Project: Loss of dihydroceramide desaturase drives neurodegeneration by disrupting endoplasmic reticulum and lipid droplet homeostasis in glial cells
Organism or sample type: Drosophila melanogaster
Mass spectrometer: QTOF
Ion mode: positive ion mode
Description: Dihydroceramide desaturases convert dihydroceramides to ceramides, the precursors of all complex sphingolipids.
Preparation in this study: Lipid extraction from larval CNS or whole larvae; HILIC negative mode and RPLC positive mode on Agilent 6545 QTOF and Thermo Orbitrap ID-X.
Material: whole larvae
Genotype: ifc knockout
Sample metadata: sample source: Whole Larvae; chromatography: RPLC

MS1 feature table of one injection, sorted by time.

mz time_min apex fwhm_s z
1329.516 1.15 3.6e3 5 -
1600.962 1.15 3.6e3 6 2
1100.540 1.15 3.5e3 11 2
1610.223 1.15 3.1e3 6 2
1326.349 1.15 3.1e3 5 -
1108.077 1.15 3.0e3 8 -
1247.167 1.15 2.7e3 4 -
1246.648 1.15 2.7e3 5 3
1287.793 1.15 2.5e3 3 -
1096.429 1.15 2.5e3 2 -
1098.433 1.15 8.3e3 6 1
1098.576 1.15 8.0e3 6 1
1280.981 1.15 7.7e3 6 1
1098.291 1.15 7.2e3 6 1
1098.719 1.15 7.0e3 6 -
1605.217 1.15 5.8e3 6 2
1098.148 1.15 5.1e3 5 1
1380.221 1.15 5.0e3 6 -
1282.335 1.15 4.3e3 7 -
961.255 1.15 4.0e3 6 -
1326.189 1.15 4.0e3 9 -
1016.321 1.15 3.8e3 10 -
1606.960 1.15 3.8e3 6 -
1223.968 1.15 3.6e3 6 -
961.381 1.15 3.5e3 5 -
1118.559 1.15 3.5e3 13 -
1601.711 1.15 3.4e3 5 -
1609.473 1.15 3.3e3 5 2
1136.590 1.15 3.1e3 7 -
1528.210 1.15 3.1e3 4 -
1279.540 1.15 3.0e3 7 -
1282.503 1.15 2.9e3 7 -
1101.292 1.15 2.9e3 4 -
1241.989 1.15 2.8e3 4 -
1292.966 1.15 2.8e3 2 -
1035.163 1.15 2.7e3 4 -
1078.800 1.15 2.6e3 6 -
1101.154 1.15 2.6e3 7 -
961.129 1.15 2.5e3 5 2
1244.313 1.15 2.4e3 6 -
